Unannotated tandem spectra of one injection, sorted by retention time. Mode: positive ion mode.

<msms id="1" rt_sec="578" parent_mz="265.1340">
<mass>79.0536 83.0487 84.0519 93.0700 107.0492 121.0644 125.0598 149.0594 167.0702 168.0741</mass>
<h>227 1000 51 139 81 248 237 70 347 34</h>
</msms>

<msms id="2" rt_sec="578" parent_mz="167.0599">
<mass>77.0380 79.0545 81.0686 83.0472 91.0537 93.0701 95.0498 107.0487 121.0676 125.0600</mass>
<h>755 1000 125 164 506 250 96 456 83 174</h>
</msms>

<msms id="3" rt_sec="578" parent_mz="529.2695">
<mass>83.0490 149.0597 167.0703 168.0743 247.1328 265.1432 266.1476</mass>
<h>206 21 1000 86 27 236 38</h>
</msms>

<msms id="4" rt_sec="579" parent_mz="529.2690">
<mass>83.0490 167.0703 168.0733 247.1331 265.1435 266.1464</mass>
<h>207 1000 95 23 246 38</h>
</msms>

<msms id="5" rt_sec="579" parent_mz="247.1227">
<mass>83.0486 84.0512 85.0657 91.0560 93.0682 95.0126 105.0674 119.0842 121.0681 147.0794</mass>
<h>1000 45 43 95 63 109 47 149 44 122</h>
</msms>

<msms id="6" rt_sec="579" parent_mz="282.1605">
<mass>79.0536 83.0495 84.0526 93.0699 107.0493 121.0643 125.0583 149.0585 167.0695 168.0735</mass>
<h>318 1000 52 129 116 222 261 239 790 79</h>
</msms>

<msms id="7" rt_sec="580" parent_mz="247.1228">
<mass>79.0530 83.0485 84.0539 91.0570 95.0143 119.0859 121.0669 121.1008 131.0846 147.0797</mass>
<h>41 1000 74 65 199 58 81 50 42 131</h>
</msms>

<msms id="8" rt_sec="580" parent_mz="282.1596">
<mass>79.0541 83.0493 84.0519 93.0700 107.0476 121.0652 125.0602 149.0599 167.0720 168.0791</mass>
<h>245 1000 82 158 49 411 172 243 1000 79</h>
</msms>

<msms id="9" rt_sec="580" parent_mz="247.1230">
<mass>83.0493 84.0520 91.0549 93.0689 95.0124 105.0741 119.0837 121.0708 147.0804 149.0598</mass>
<h>1000 37 37 58 166 35 123 56 155 45</h>
</msms>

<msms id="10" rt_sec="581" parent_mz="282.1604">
<mass>79.0543 83.0490 93.0702 107.0492 121.0644 122.0680 125.0590 149.0602 167.0692 168.0747</mass>
<h>247 999 204 89 260 58 229 164 1000 96</h>
</msms>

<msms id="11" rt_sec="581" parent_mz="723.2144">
<mass>151.0821 201.0554 213.0562 339.1230 340.1113 351.1216 352.1277 369.1337 370.1371 371.1286</mass>
<h>61 166 133 119 47 1000 154 566 186 47</h>
</msms>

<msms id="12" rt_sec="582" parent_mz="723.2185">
<mass>151.0769 201.0551 213.0494 339.1240 351.1244 352.1303 353.1286 369.1334 370.1335 370.2014</mass>
<h>86 148 102 102 1000 391 65 822 177 55</h>
</msms>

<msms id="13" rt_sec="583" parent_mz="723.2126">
<mass>151.0736 152.0761 177.0546 201.0542 213.0510 339.1226 351.1229 352.1286 369.1314 370.1398</mass>
<h>66 51 60 177 108 105 1000 277 704 192</h>
</msms>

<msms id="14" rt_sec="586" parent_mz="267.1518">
<mass>79.0537 81.0709 83.0488 84.0519 93.0698 107.0479 121.0641 125.0586 167.0712 169.0848</mass>
<h>250 116 1000 95 126 80 230 202 282 154</h>
</msms>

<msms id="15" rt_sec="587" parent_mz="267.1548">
<mass>79.0538 81.0696 83.0488 84.0529 93.0703 121.0653 125.0598 167.0709 168.0741 169.0869</mass>
<h>201 232 1000 112 147 195 243 303 86 204</h>
</msms>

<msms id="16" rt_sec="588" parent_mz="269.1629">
<mass>81.0697 83.0486 105.0698 107.0849 109.0633 121.1008 149.0961 151.0762 167.1068 169.0870</mass>
<h>260 217 125 1000 105 185 130 93 98 253</h>
</msms>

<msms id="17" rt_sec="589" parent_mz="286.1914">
<mass>79.0528 83.0491 93.0703 105.0676 107.0853 108.0887 121.1006 149.0955 167.1084 169.0856</mass>
<h>84 96 74 101 1000 64 221 132 109 207</h>
</msms>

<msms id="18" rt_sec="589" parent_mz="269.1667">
<mass>79.0532 81.0686 83.0478 85.0648 93.0670 105.0691 107.0847 121.1005 149.0969 169.0840</mass>
<h>87 308 291 119 122 97 1000 135 141 176</h>
</msms>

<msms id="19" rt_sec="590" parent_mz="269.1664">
<mass>81.0688 83.0493 84.0618 93.0690 105.0715 107.0854 108.0907 121.1012 149.0948 169.0894</mass>
<h>256 216 101 142 93 1000 98 146 158 140</h>
</msms>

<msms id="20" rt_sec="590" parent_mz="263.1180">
<mass>79.0538 83.0488 91.0549 93.0693 107.0481 121.0649 125.0590 145.0634 149.0578 167.0708</mass>
<h>209 1000 51 217 105 240 219 37 91 375</h>
</msms>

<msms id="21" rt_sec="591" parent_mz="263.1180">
<mass>77.0367 79.0537 83.0491 93.0706 107.0492 107.0818 121.0645 125.0596 149.0609 167.0702</mass>
<h>56 291 1000 143 124 50 263 213 93 386</h>
</msms>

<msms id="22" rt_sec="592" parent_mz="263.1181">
<mass>79.0529 83.0492 93.0706 107.0498 107.0867 121.0648 125.0593 145.0654 149.0603 167.0707</mass>
<h>200 1000 172 76 52 169 232 57 144 348</h>
</msms>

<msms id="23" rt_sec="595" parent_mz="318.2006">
<mass>81.0664 95.0850 119.0869 133.0981 147.1168 159.0933 161.1325 176.1506 203.1788 204.1825</mass>
<h>110 117 130 88 372 57 83 58 1000 184</h>
</msms>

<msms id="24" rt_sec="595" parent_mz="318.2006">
<mass>95.0845 105.0716 109.1007 119.0848 123.1174 133.1033 147.1168 148.1178 203.1812 204.1844</mass>
<h>147 77 120 70 51 81 273 55 1000 175</h>
</msms>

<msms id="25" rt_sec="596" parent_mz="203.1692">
<mass>81.0684 91.0561 95.0857 105.0698 109.1007 119.0847 131.0852 133.1008 145.1014 147.1161</mass>
<h>249 230 264 1000 291 778 269 359 242 558</h>
</msms>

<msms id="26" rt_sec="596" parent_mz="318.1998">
<mass>81.0699 95.0859 109.1015 119.0847 133.1031 147.1162 148.1197 161.1331 203.1796 204.1836</mass>
<h>60 67 121 72 84 180 57 68 1000 132</h>
</msms>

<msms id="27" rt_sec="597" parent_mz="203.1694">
<mass>81.0700 91.0552 95.0867 105.0693 107.0867 109.0998 119.0850 133.1011 145.1013 147.1175</mass>
<h>296 254 380 1000 284 306 749 455 325 777</h>
</msms>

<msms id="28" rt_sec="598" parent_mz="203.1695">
<mass>81.0698 91.0533 93.0701 95.0854 105.0702 119.0854 131.0853 133.1007 145.1005 147.1158</mass>
<h>295 326 241 288 1000 678 283 384 325 590</h>
</msms>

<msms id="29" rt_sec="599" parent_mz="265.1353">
<mass>79.0539 83.0488 84.0524 93.0704 107.0499 121.0643 125.0599 137.0969 149.0602 167.0706</mass>
<h>123 1000 53 78 46 127 163 28 39 237</h>
</msms>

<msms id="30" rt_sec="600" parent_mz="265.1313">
<mass>79.0540 83.0491 84.0522 93.0699 107.0498 109.0992 121.0640 125.0592 149.0595 167.0702</mass>
<h>122 1000 50 91 46 31 133 149 34 215</h>
</msms>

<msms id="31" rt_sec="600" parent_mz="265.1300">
<mass>79.0540 83.0490 84.0518 93.0702 107.0498 121.0649 125.0595 137.0951 149.0595 167.0705</mass>
<h>114 1000 50 83 43 132 148 26 32 222</h>
</msms>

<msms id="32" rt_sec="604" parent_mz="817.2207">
<mass>329.0633 339.1252 351.1212 352.1227 787.2214 788.2243 789.2509 799.2167 799.3538 817.2184</mass>
<h>265 329 345 81 1000 491 165 91 81 185</h>
</msms>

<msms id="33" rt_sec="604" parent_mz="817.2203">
<mass>329.0695 339.1282 351.1291 369.1308 787.2236 787.4827 788.2314 789.2328 799.2524 817.2200</mass>
<h>303 314 294 248 1000 90 418 179 91 261</h>
</msms>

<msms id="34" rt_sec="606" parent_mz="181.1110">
<mass>68.9982 77.0395 79.0568 91.0536 93.0703 107.0845 121.0998 125.0623 126.0615 145.1003</mass>
<h>75 211 96 113 281 138 98 1000 73 74</h>
</msms>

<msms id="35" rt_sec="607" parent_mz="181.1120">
<mass>77.0388 79.0541 91.0551 93.0711 105.0671 107.0864 119.0846 121.1006 125.0601 133.0639</mass>
<h>65 77 56 135 50 137 65 69 1000 47</h>
</msms>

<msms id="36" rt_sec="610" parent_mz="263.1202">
<mass>83.0498 93.0695 111.0434 117.0683 119.0841 121.0623 125.0599 135.0793 163.0802 167.0747</mass>
<h>1000 71 62 59 124 91 67 133 77 82</h>
</msms>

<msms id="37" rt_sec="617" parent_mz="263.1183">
<mass>79.0527 81.0678 83.0494 93.0716 107.0463 121.0643 125.0571 135.0836 145.0953 167.0717</mass>
<h>51 68 1000 58 78 88 121 69 63 114</h>
</msms>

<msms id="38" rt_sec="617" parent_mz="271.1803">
<mass>57.0681 79.0552 85.0640 93.0695 97.0326 107.0865 109.1012 133.0966 135.0768 169.0854</mass>
<h>79 166 1000 426 79 461 185 139 156 96</h>
</msms>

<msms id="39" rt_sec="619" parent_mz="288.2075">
<mass>81.0695 85.0650 86.0668 93.0681 107.0857 109.1024 133.0985 135.0807 151.1111 253.1823</mass>
<h>90 1000 86 356 401 183 80 146 111 78</h>
</msms>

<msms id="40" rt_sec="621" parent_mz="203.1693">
<mass>81.0687 91.0555 95.0847 105.0698 107.0846 109.0973 119.0842 131.0869 133.1010 147.1135</mass>
<h>194 197 219 1000 174 187 536 169 286 245</h>
</msms>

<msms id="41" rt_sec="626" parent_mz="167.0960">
<mass>77.0379 79.0527 91.0543 92.0609 93.0702 105.0691 106.0754 107.0870 108.0874 121.1020</mass>
<h>155 709 852 90 288 418 102 1000 118 135</h>
</msms>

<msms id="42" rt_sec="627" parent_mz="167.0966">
<mass>65.0384 77.0380 79.0542 91.0541 92.0595 93.0708 105.0709 107.0857 108.0885 121.0994</mass>
<h>81 90 694 766 109 263 338 1000 87 135</h>
</msms>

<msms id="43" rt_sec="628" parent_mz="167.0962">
<mass>65.0387 77.0402 79.0541 91.0550 92.0585 93.0705 105.0701 107.0854 108.0886 121.1003</mass>
<h>98 85 920 774 92 242 292 1000 91 97</h>
</msms>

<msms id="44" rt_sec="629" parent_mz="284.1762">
<mass>83.0496 84.0497 95.0819 105.0706 107.0853 121.1005 147.0872 165.0946 167.1056 249.1512</mass>
<h>1000 124 34 39 113 49 40 49 41 84</h>
</msms>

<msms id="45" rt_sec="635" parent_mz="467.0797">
<mass>122.1455 175.0364 176.0441 207.0648 208.0671 351.1041 369.1167</mass>
<h>35 178 38 1000 117 53 47</h>
</msms>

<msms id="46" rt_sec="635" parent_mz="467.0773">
<mass>141.0334 175.0386 207.0645 208.0697 217.1855 351.1169</mass>
<h>37 133 1000 147 40 42</h>
</msms>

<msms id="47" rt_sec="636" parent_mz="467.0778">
<mass>147.0469 175.0414 177.0968 207.0662 208.0672</mass>
<h>53 209 64 1000 281</h>
</msms>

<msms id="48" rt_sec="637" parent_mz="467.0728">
<mass>147.0535 175.0412 175.0789 177.0472 207.0656 207.1401 208.0723</mass>
<h>52 211 114 65 1000 78 109</h>
</msms>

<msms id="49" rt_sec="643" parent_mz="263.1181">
<mass>79.0542 83.0485 91.0534 93.0690 105.0687 121.0655 123.0686 125.0569 165.0585 167.0790</mass>
<h>105 1000 99 139 77 129 79 76 572 88</h>
</msms>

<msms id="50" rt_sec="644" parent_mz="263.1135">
<mass>81.0684 83.0476 84.0527 91.0583 109.0262 123.0745 125.0564 165.0532 166.0607 167.0691</mass>
<h>61 1000 91 65 65 65 60 329 79 142</h>
</msms>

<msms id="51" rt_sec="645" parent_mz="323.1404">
<mass>83.0494 84.0519 93.0695 109.0278 125.0217 136.0880 149.0953 161.0594 163.0715 165.0508</mass>
<h>1000 66 92 79 111 82 135 123 88 125</h>
</msms>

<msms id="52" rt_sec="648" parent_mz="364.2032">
<mass>83.0483 218.1528 219.1537 220.1365 221.1415 221.1759 244.1394 264.1564 266.1347 267.1516</mass>
<h>1000 496 81 664 88 81 165 101 601 86</h>
</msms>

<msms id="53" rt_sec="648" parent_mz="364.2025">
<mass>83.0492 202.1219 218.1554 219.1544 220.1351 221.1381 244.1325 266.1397 267.1411 300.1937</mass>
<h>1000 89 326 92 972 207 155 453 114 85</h>
</msms>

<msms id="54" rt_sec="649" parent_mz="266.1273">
<mass>79.0536 81.0715 83.0493 84.0498 85.0631 93.0693 105.0723 107.0850 119.0850 167.1024</mass>
<h>103 64 1000 83 67 125 59 73 48 58</h>
</msms>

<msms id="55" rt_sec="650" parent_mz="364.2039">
<mass>83.0498 138.0903 218.1511 220.1318 221.1373 244.1326 248.1241 264.1624 266.1383 267.1393</mass>
<h>630 82 341 1000 151 99 96 70 471 105</h>
</msms>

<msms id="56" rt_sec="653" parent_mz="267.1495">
<mass>83.0489 84.0517 85.0632 93.0686 107.0487 107.0854 121.0632 125.0586 149.0609 167.0714</mass>
<h>1000 110 172 85 69 146 132 86 65 95</h>
</msms>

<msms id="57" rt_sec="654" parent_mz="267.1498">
<mass>79.0537 83.0487 85.0638 93.0706 107.0856 119.0858 121.0650 125.0606 149.0610 167.0700</mass>
<h>136 1000 237 106 192 104 189 96 89 127</h>
</msms>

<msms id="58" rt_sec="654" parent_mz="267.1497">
<mass>79.0538 83.0489 85.0650 93.0695 107.0854 119.0855 121.0650 125.0597 149.0601 167.0692</mass>
<h>139 1000 245 130 182 88 201 110 95 143</h>
</msms>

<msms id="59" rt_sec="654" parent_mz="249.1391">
<mass>81.0689 83.0483 85.0629 91.0532 93.0690 105.0689 107.0856 119.0842 143.0883 149.0995</mass>
<h>98 1000 162 120 95 177 97 263 101 81</h>
</msms>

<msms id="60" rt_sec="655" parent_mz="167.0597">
<mass>77.0389 79.0538 81.0692 91.0547 92.0577 93.0695 105.0700 107.0486 107.0854 119.0582</mass>
<h>621 1000 185 643 139 456 269 179 754 109</h>
</msms>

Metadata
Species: Eremophila pterocarpa
Mass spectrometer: micrOTOF-Q II
Study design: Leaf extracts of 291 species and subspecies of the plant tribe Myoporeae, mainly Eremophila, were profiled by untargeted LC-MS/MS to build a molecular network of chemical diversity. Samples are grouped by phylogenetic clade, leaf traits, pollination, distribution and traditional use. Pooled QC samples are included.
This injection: phylogenetic clade: h10; material: leaf extract; setting: eremean
Dataset: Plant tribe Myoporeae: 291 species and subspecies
